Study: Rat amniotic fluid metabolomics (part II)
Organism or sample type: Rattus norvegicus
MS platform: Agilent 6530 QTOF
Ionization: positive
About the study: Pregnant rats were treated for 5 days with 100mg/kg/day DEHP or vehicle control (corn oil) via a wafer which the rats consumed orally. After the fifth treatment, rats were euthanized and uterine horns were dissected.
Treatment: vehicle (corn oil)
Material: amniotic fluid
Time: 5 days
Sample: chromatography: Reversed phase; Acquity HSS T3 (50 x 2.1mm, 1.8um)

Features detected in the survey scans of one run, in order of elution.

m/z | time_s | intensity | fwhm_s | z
425.216 | 1310 | 7.8e3 | 3 | 1
513.299 | 1310 | 6.5e3 | 3 | 2
294.239 | 1310 | 3.3e3 | 3 | -
388.393 | 1310 | 3.2e3 | 5 | 1
276.625 | 1310 | 3.2e3 | 8 | -
268.635 | 1310 | 3.0e3 | 3 | -
309.118 | 1310 | 2.7e3 | 7 | -
139.981 | 1310 | 2.7e3 | 6 | -
258.650 | 1310 | 1.9e3 | 6 | -
274.626 | 1311 | 4.7e3 | 8 | -
293.215 | 1311 | 4.4e3 | 11 | -
584.293 | 1311 | 4.1e3 | 4 | -
574.266 | 1311 | 2.8e3 | 4 | 1
274.124 | 1311 | 2.6e3 | 5 | -
295.616 | 1311 | 2.5e3 | 7 | -
172.976 | 1311 | 4.4e3 | 21 | -
399.265 | 1311 | 2.7e3 | 6 | -
168.016 | 1311 | 2.7e3 | 17 | -
581.365 | 1311 | 2.4e3 | 3 | -
319.225 | 1312 | 1.0e4 | 14 | 1
452.277 | 1312 | 6.7e3 | 4 | -
245.616 | 1312 | 4.9e3 | 4 | 2
307.240 | 1312 | 4.2e3 | 6 | -
302.224 | 1313 | 5.2e3 | 4 | -
303.228 | 1313 | 2.5e3 | 11 | -
325.221 | 1313 | 2.1e3 | 7 | -
369.239 | 1313 | 1.9e3 | 6 | -
255.228 | 1313 | 1.9e3 | 5 | -
453.296 | 1313 | 5.3e3 | 3 | 1
291.226 | 1313 | 2.2e3 | 5 | -
431.315 | 1314 | 7.3e3 | 3 | 1
392.314 | 1314 | 5.7e3 | 5 | -
228.231 | 1314 | 2.3e3 | 3 | -
443.299 | 1314 | 7.4e3 | 5 | 1
604.383 | 1314 | 2.4e3 | 4 | -
133.930 | 1314 | 2.1e3 | 36 | -
267.265 | 1314 | 2.1e3 | 7 | -
303.603 | 1314 | 2.0e3 | 7 | -
323.255 | 1315 | 8.2e3 | 20 | -
308.617 | 1315 | 6.3e3 | 8 | -
127.985 | 1315 | 6.3e3 | 278 | -
515.279 | 1315 | 5.0e3 | 4 | -
268.637 | 1315 | 2.6e3 | 8 | -
276.127 | 1315 | 2.3e3 | 4 | -
140.961 | 1315 | 5.1e3 | 10 | -
277.212 | 1315 | 4.1e3 | 21 | -
369.245 | 1316 | 2.2e3 | 7 | -
353.264 | 1316 | 5.6e3 | 9 | -
86.960 | 1316 | 2.1e3 | 173 | -
487.324 | 1317 | 9.4e3 | 5 | 1
288.634 | 1317 | 6.3e3 | 3 | -
397.307 | 1317 | 6.2e3 | 3 | -
139.983 | 1317 | 2.7e3 | 8 | -
256.263 | 1317 | 2.7e3 | 3 | -
279.227 | 1317 | 2.6e3 | 6 | -
289.142 | 1317 | 2.0e3 | 4 | -
321.623 | 1317 | 5.3e3 | 3 | 2
604.296 | 1317 | 4.9e3 | 3 | 1
415.318 | 1317 | 4.3e3 | 2 | -
455.313 | 1317 | 4.2e3 | 3 | -
287.633 | 1317 | 3.3e3 | 4 | 2
539.311 | 1317 | 2.4e3 | 3 | -
140.068 | 1317 | 2.1e3 | 20 | -
600.275 | 1318 | 2.6e3 | 3 | -
497.333 | 1318 | 2.3e3 | 3 | -
104.107 | 1318 | 8.2e3 | 4 | -
551.315 | 1318 | 6.1e3 | 3 | -
394.331 | 1318 | 5.7e3 | 4 | -
301.632 | 1318 | 5.7e3 | 3 | 2
488.327 | 1318 | 2.8e3 | 6 | -
240.103 | 1318 | 2.5e3 | 3 | -
547.342 | 1318 | 2.4e3 | 4 | -
302.627 | 1318 | 2.1e3 | 3 | -
341.609 | 1318 | 1.9e3 | 3 | -
628.293 | 1319 | 9.8e3 | 3 | 1
333.624 | 1319 | 7.3e3 | 4 | 2
563.813 | 1319 | 5.7e3 | 3 | -
299.634 | 1319 | 5.5e3 | 3 | 2
634.310 | 1319 | 5.4e3 | 3 | 1
258.625 | 1319 | 4.1e3 | 4 | -
293.645 | 1319 | 3.4e3 | 2 | -
139.979 | 1319 | 2.9e3 | 7 | -
607.323 | 1319 | 2.7e3 | 2 | -
532.334 | 1319 | 2.7e3 | 3 | -
626.282 | 1319 | 2.4e3 | 3 | -
618.265 | 1319 | 2.1e3 | 3 | -
328.608 | 1319 | 2.0e3 | 4 | -
530.291 | 1319 | 2.0e3 | 2 | -
290.633 | 1319 | 2.0e3 | 3 | -
343.191 | 1319 | 9.9e3 | 3 | 1
478.294 | 1319 | 5.8e3 | 4 | -
542.790 | 1319 | 2.5e3 | 3 | -
524.276 | 1320 | 9.0e3 | 3 | 1
531.350 | 1320 | 7.1e3 | 5 | -
447.264 | 1320 | 6.7e3 | 6 | 1
380.335 | 1320 | 5.2e3 | 5 | -
554.294 | 1320 | 3.7e3 | 3 | -
327.246 | 1320 | 3.3e3 | 3 | -
363.310 | 1320 | 1.0e4 | 5 | 1
195.123 | 1320 | 6.1e3 | 5 | -
201.133 | 1320 | 5.7e3 | 5 | -
564.245 | 1320 | 3.4e3 | 3 | -
548.277 | 1321 | 8.0e3 | 3 | 1
203.053 | 1321 | 2.2e3 | 5 | -
331.226 | 1321 | 5.3e3 | 6 | -
85.964 | 1321 | 2.6e3 | 253 | -
193.123 | 1321 | 2.1e3 | 14 | -
481.264 | 1322 | 2.5e3 | 5 | -
255.231 | 1322 | 2.4e3 | 5 | -
350.300 | 1322 | 2.2e3 | 3 | -
176.953 | 1322 | 2.2e3 | 23 | -
139.052 | 1322 | 2.1e3 | 4 | -
445.290 | 1322 | 2.0e3 | 5 | -
239.149 | 1322 | 1.0e4 | 5 | -
328.320 | 1322 | 3.3e3 | 3 | -
213.639 | 1322 | 2.9e3 | 20 | -
147.956 | 1322 | 2.8e3 | 15 | -
291.227 | 1322 | 2.2e3 | 4 | -
279.221 | 1322 | 2.1e3 | 3 | -
337.233 | 1323 | 9.3e3 | 2 | -
189.620 | 1323 | 8.4e3 | 4 | 2
169.105 | 1323 | 5.3e3 | 4 | -
299.258 | 1323 | 5.3e3 | 4 | -
335.253 | 1323 | 4.8e3 | 16 | -
282.254 | 1323 | 2.6e3 | 4 | -
291.230 | 1323 | 2.4e3 | 8 | -
378.232 | 1323 | 2.4e3 | 4 | -
211.933 | 1323 | 2.3e3 | 42 | -
297.242 | 1323 | 2.2e3 | 3 | -
313.269 | 1323 | 2.1e3 | 3 | -
186.117 | 1323 | 2.0e3 | 11 | -
283.175 | 1323 | 6.8e3 | 2 | -
206.632 | 1323 | 5.3e3 | 10 | -
415.300 | 1323 | 3.6e3 | 6 | -
489.318 | 1323 | 3.4e3 | 5 | 1
295.218 | 1323 | 3.2e3 | 7 | -
396.209 | 1323 | 2.6e3 | 4 | -
250.214 | 1323 | 2.2e3 | 3 | -
375.251 | 1324 | 6.5e3 | 3 | -
327.203 | 1324 | 3.2e3 | 4 | -
357.227 | 1324 | 1.9e3 | 3 | -
333.624 | 1324 | 6.8e3 | 7 | 2
459.329 | 1324 | 4.9e3 | 6 | 1
287.133 | 1324 | 3.4e3 | 4 | -
626.278 | 1324 | 3.3e3 | 6 | -
428.772 | 1324 | 3.1e3 | 4 | -
308.624 | 1324 | 2.5e3 | 3 | -
505.330 | 1324 | 1.9e3 | 2 | -
287.633 | 1325 | 8.9e3 | 4 | 2
289.631 | 1325 | 7.6e3 | 4 | 2
380.527 | 1325 | 7.2e3 | 3 | 3
634.309 | 1325 | 4.9e3 | 6 | -
281.644 | 1325 | 4.3e3 | 4 | -
320.624 | 1325 | 3.5e3 | 6 | -
516.823 | 1325 | 3.2e3 | 3 | -
533.343 | 1325 | 3.1e3 | 3 | -
618.267 | 1325 | 2.9e3 | 6 | 1
624.364 | 1325 | 2.4e3 | 3 | -
441.780 | 1325 | 1.1e4 | 4 | 2
560.807 | 1325 | 9.4e3 | 3 | -
559.298 | 1325 | 7.8e3 | 3 | 2
562.803 | 1325 | 7.2e3 | 2 | -
299.134 | 1325 | 5.5e3 | 4 | -
429.778 | 1325 | 5.3e3 | 4 | -
302.132 | 1325 | 5.1e3 | 4 | 2
558.291 | 1325 | 4.8e3 | 5 | 2
388.861 | 1325 | 4.2e3 | 3 | 3
289.681 | 1325 | 4.1e3 | 5 | -
538.834 | 1325 | 3.9e3 | 2 | -
440.772 | 1325 | 3.5e3 | 4 | 2
593.294 | 1325 | 3.2e3 | 4 | -
798.979 | 1325 | 2.9e3 | 4 | 2
851.949 | 1325 | 2.4e3 | 2 | 2
577.324 | 1325 | 2.3e3 | 3 | -
819.961 | 1325 | 2.2e3 | 3 | -
571.302 | 1326 | 9.1e3 | 3 | 2
539.407 | 1326 | 8.5e3 | 3 | 1
847.477 | 1326 | 7.9e3 | 3 | 2
556.442 | 1326 | 7.4e3 | 5 | 1
293.644 | 1326 | 7.4e3 | 5 | -
647.438 | 1326 | 6.3e3 | 2 | 1
584.297 | 1326 | 6.1e3 | 4 | 1
283.655 | 1326 | 5.8e3 | 3 | -
583.298 | 1326 | 5.5e3 | 2 | 2
573.798 | 1326 | 5.3e3 | 4 | -
838.479 | 1326 | 5.3e3 | 3 | 2
843.963 | 1326 | 4.4e3 | 3 | 2
569.634 | 1326 | 4.3e3 | 3 | 3
831.964 | 1326 | 4.0e3 | 3 | 2
845.466 | 1326 | 3.1e3 | 2 | -
652.291 | 1326 | 2.8e3 | 5 | -
869.470 | 1326 | 2.7e3 | 2 | -
587.300 | 1326 | 2.6e3 | 4 | -
311.634 | 1326 | 2.3e3 | 2 | -
864.457 | 1326 | 2.1e3 | 3 | -
586.798 | 1326 | 1.9e3 | 3 | -
825.959 | 1326 | 1.2e4 | 2 | -
582.293 | 1326 | 8.9e3 | 5 | -
802.458 | 1326 | 7.1e3 | 3 | 2
500.276 | 1326 | 6.2e3 | 4 | 1
312.633 | 1326 | 4.0e3 | 4 | -
582.789 | 1326 | 2.9e3 | 3 | -
639.261 | 1326 | 2.4e3 | 4 | -
258.625 | 1327 | 7.2e3 | 3 | 2
804.932 | 1327 | 5.7e3 | 3 | 2
269.248 | 1327 | 5.3e3 | 4 | -
792.931 | 1327 | 4.9e3 | 2 | 2
600.466 | 1327 | 3.6e3 | 6 | 1
465.344 | 1327 | 3.6e3 | 2 | -
583.434 | 1327 | 3.2e3 | 4 | -
817.433 | 1327 | 2.7e3 | 2 | -
555.952 | 1327 | 2.6e3 | 2 | -
780.932 | 1327 | 2.4e3 | 3 | -
813.447 | 1327 | 2.1e3 | 3 | -
539.610 | 1327 | 2.0e3 | 3 | -
533.270 | 1327 | 1.2e4 | 2 | 2
419.278 | 1327 | 1.1e4 | 4 | 1
649.450 | 1327 | 8.1e3 | 5 | 1
540.272 | 1327 | 7.4e3 | 2 | -
62.061 | 1327 | 6.8e3 | 4 | -
399.358 | 1327 | 5.3e3 | 3 | -
790.455 | 1327 | 3.0e3 | 3 | 2
479.190 | 1328 | 4.7e3 | 4 | -
624.285 | 1328 | 4.1e3 | 3 | -
487.327 | 1328 | 3.3e3 | 4 | -
432.759 | 1328 | 3.1e3 | 4 | 2
527.817 | 1328 | 3.0e3 | 4 | -
529.295 | 1328 | 2.9e3 | 4 | -
310.238 | 1328 | 2.7e3 | 8 | -
278.617 | 1328 | 2.7e3 | 4 | -
440.780 | 1328 | 2.4e3 | 3 | -
536.301 | 1328 | 2.1e3 | 3 | -
390.296 | 1328 | 1.9e3 | 3 | -
283.263 | 1328 | 1.0e4 | 9 | 1
515.313 | 1328 | 6.8e3 | 3 | 2
322.244 | 1328 | 6.4e3 | 6 | -
276.635 | 1328 | 5.1e3 | 4 | -
417.779 | 1328 | 5.1e3 | 3 | 2
586.306 | 1328 | 4.4e3 | 4 | -
581.308 | 1328 | 4.1e3 | 5 | -
275.635 | 1328 | 4.0e3 | 3 | -
277.632 | 1328 | 3.4e3 | 3 | -
693.475 | 1328 | 3.0e3 | 4 | -
304.653 | 1328 | 2.7e3 | 3 | -
609.337 | 1328 | 2.4e3 | 4 | -
598.265 | 1328 | 2.4e3 | 5 | -
169.108 | 1328 | 2.1e3 | 4 | -
310.129 | 1328 | 1.9e3 | 3 | -
467.243 | 1329 | 8.8e3 | 3 | 1
333.244 | 1329 | 7.0e3 | 6 | -
309.624 | 1329 | 5.5e3 | 3 | -
269.645 | 1329 | 2.9e3 | 3 | -
169.104 | 1329 | 2.4e3 | 7 | -
298.148 | 1329 | 2.4e3 | 2 | -
396.213 | 1329 | 2.3e3 | 3 | -
454.292 | 1329 | 8.0e3 | 3 | 1
246.624 | 1329 | 6.6e3 | 3 | -
325.238 | 1329 | 5.9e3 | 2 | -
380.251 | 1329 | 3.9e3 | 10 | -
607.527 | 1329 | 2.2e3 | 3 | -
339.224 | 1330 | 1.2e4 | 6 | 1
297.242 | 1330 | 1.1e4 | 4 | -
508.336 | 1330 | 8.5e3 | 4 | 1
591.554 | 1330 | 6.3e3 | 4 | 1
74.097 | 1330 | 4.6e3 | 4 | -
369.245 | 1330 | 4.1e3 | 3 | -
358.378 | 1330 | 3.9e3 | 3 | -
295.203 | 1330 | 2.9e3 | 3 | -
398.224 | 1330 | 2.8e3 | 11 | -
366.287 | 1330 | 2.6e3 | 3 | -
190.627 | 1330 | 2.3e3 | 9 | -
383.253 | 1330 | 2.1e3 | 5 | -
374.303 | 1330 | 2.0e3 | 3 | -
405.247 | 1330 | 1.9e3 | 2 | -
350.302 | 1330 | 5.6e3 | 6 | -
294.176 | 1330 | 3.7e3 | 3 | -
147.954 | 1330 | 3.0e3 | 12 | -
253.148 | 1330 | 2.8e3 | 4 | -
338.262 | 1330 | 2.3e3 | 3 | -
182.632 | 1330 | 1.9e3 | 4 | -
386.398 | 1331 | 3.5e3 | 3 | -
365.264 | 1331 | 1.9e3 | 3 | -
113.970 | 1331 | 1.9e3 | 26 | -
292.655 | 1331 | 6.1e3 | 4 | -
319.229 | 1331 | 3.3e3 | 4 | -
284.165 | 1331 | 2.1e3 | 2 | -
336.252 | 1331 | 1.9e3 | 5 | -
213.640 | 1332 | 5.1e3 | 7 | -
353.259 | 1332 | 2.9e3 | 4 | -
173.962 | 1332 | 2.7e3 | 42 | -
499.373 | 1332 | 2.4e3 | 3 | -
168.016 | 1332 | 2.3e3 | 33 | -
100.960 | 1332 | 2.0e3 | 6 | -
595.381 | 1332 | 1.1e4 | 4 | 1
331.226 | 1332 | 7.1e3 | 5 | -
214.918 | 1332 | 4.7e3 | 6 | -
385.288 | 1332 | 3.7e3 | 3 | -
277.215 | 1332 | 2.7e3 | 3 | -
156.988 | 1332 | 2.4e3 | 7 | -
253.212 | 1332 | 2.2e3 | 3 | -
146.958 | 1332 | 2.2e3 | 4 | -
381.243 | 1333 | 9.6e3 | 4 | -
337.260 | 1333 | 8.1e3 | 4 | -
335.255 | 1333 | 5.9e3 | 7 | -
115.958 | 1333 | 5.0e3 | 7 | -
311.251 | 1333 | 4.7e3 | 4 | -
97.971 | 1333 | 4.3e3 | 34 | -
188.918 | 1333 | 3.5e3 | 7 | -
156.985 | 1333 | 2.4e3 | 5 | -
211.932 | 1333 | 2.3e3 | 6 | -
303.231 | 1333 | 2.3e3 | 3 | -
300.235 | 1333 | 2.2e3 | 6 | -
401.265 | 1333 | 2.1e3 | 8 | -
92.474 | 1333 | 2.0e3 | 5 | -
117.954 | 1333 | 1.9e3 | 4 | -
639.407 | 1333 | 9.5e3 | 4 | 1
206.632 | 1333 | 6.5e3 | 7 | -
140.961 | 1333 | 5.5e3 | 5 | -
341.260 | 1333 | 3.1e3 | 5 | -
382.256 | 1333 | 3.0e3 | 7 | -
144.065 | 1333 | 2.8e3 | 6 | -
291.228 | 1333 | 2.6e3 | 6 | -
140.068 | 1333 | 2.4e3 | 6 | -
683.432 | 1334 | 8.6e3 | 4 | 1
397.240 | 1334 | 3.0e3 | 3 | -
304.654 | 1334 | 1.1e4 | 3 | 2
727.459 | 1334 | 6.1e3 | 4 | 1
419.258 | 1334 | 2.6e3 | 6 | -
586.308 | 1335 | 1.2e4 | 5 | -
576.281 | 1335 | 9.7e3 | 6 | -
433.783 | 1335 | 6.0e3 | 6 | 1
318.611 | 1335 | 3.6e3 | 5 | -
416.773 | 1335 | 3.1e3 | 5 | -
356.860 | 1335 | 1.0e4 | 4 | -
557.290 | 1335 | 8.4e3 | 4 | 2
522.796 | 1335 | 6.2e3 | 3 | -
771.480 | 1335 | 5.9e3 | 4 | -
543.277 | 1335 | 5.9e3 | 2 | 2
275.134 | 1335 | 4.8e3 | 3 | -
591.263 | 1335 | 4.6e3 | 5 | -
440.790 | 1335 | 4.5e3 | 5 | -
799.973 | 1335 | 4.3e3 | 3 | 2
259.657 | 1335 | 3.7e3 | 3 | -
815.505 | 1335 | 3.6e3 | 4 | 1
534.790 | 1335 | 3.3e3 | 3 | -
601.259 | 1335 | 2.6e3 | 4 | -
596.265 | 1335 | 2.6e3 | 4 | -
831.460 | 1335 | 2.2e3 | 2 | -
693.742 | 1335 | 2.0e3 | 2 | -
598.265 | 1336 | 1.0e4 | 4 | 1
771.965 | 1336 | 9.5e3 | 2 | 2
796.971 | 1336 | 8.5e3 | 3 | 2
296.147 | 1336 | 8.1e3 | 4 | -
523.802 | 1336 | 5.6e3 | 3 | -
741.952 | 1336 | 5.5e3 | 3 | 2
243.183 | 1336 | 4.8e3 | 3 | -
792.456 | 1336 | 4.5e3 | 3 | 2
588.247 | 1336 | 4.1e3 | 3 | -
544.787 | 1336 | 4.0e3 | 4 | 1
517.814 | 1336 | 3.9e3 | 4 | -
417.776 | 1336 | 3.9e3 | 5 | 2
535.791 | 1336 | 3.7e3 | 4 | 1
295.645 | 1336 | 3.7e3 | 4 | -
686.748 | 1336 | 3.4e3 | 3 | 3
782.956 | 1336 | 3.0e3 | 2 | -
403.764 | 1336 | 2.9e3 | 4 | 2
478.324 | 1336 | 2.7e3 | 5 | -
783.960 | 1336 | 2.7e3 | 2 | 2
825.946 | 1336 | 2.4e3 | 3 | 2
801.456 | 1336 | 2.3e3 | 2 | -
781.954 | 1336 | 2.2e3 | 2 | -
859.535 | 1336 | 2.1e3 | 3 | -
770.455 | 1336 | 1.9e3 | 2 | -
476.276 | 1336 | 1.0e4 | 3 | 1
775.984 | 1336 | 7.1e3 | 3 | 2
531.304 | 1336 | 4.6e3 | 3 | 2
280.172 | 1336 | 4.6e3 | 4 | -
537.306 | 1336 | 4.4e3 | 3 | 2
539.310 | 1336 | 3.8e3 | 5 | 2
572.268 | 1336 | 3.1e3 | 5 | -
987.572 | 1336 | 3.1e3 | 2 | -
779.976 | 1336 | 2.0e3 | 2 | -
507.619 | 1336 | 2.0e3 | 2 | -
578.280 | 1337 | 4.9e3 | 5 | -
368.425 | 1337 | 4.9e3 | 10 | 1
587.310 | 1337 | 4.2e3 | 5 | -
602.279 | 1337 | 3.7e3 | 4 | 1
577.284 | 1337 | 3.6e3 | 5 | -
538.302 | 1337 | 3.5e3 | 3 | -
530.315 | 1337 | 3.3e3 | 5 | -
463.286 | 1337 | 2.2e3 | 4 | -
240.100 | 1337 | 2.0e3 | 3 | -
540.318 | 1337 | 1.1e4 | 3 | 2
480.310 | 1337 | 8.2e3 | 4 | -
277.209 | 1337 | 4.2e3 | 4 | -
434.284 | 1337 | 3.6e3 | 8 | 1
551.325 | 1337 | 3.4e3 | 4 | -
560.300 | 1337 | 2.4e3 | 2 | -
406.327 | 1337 | 2.0e3 | 3 | -
381.245 | 1338 | 4.8e3 | 4 | -
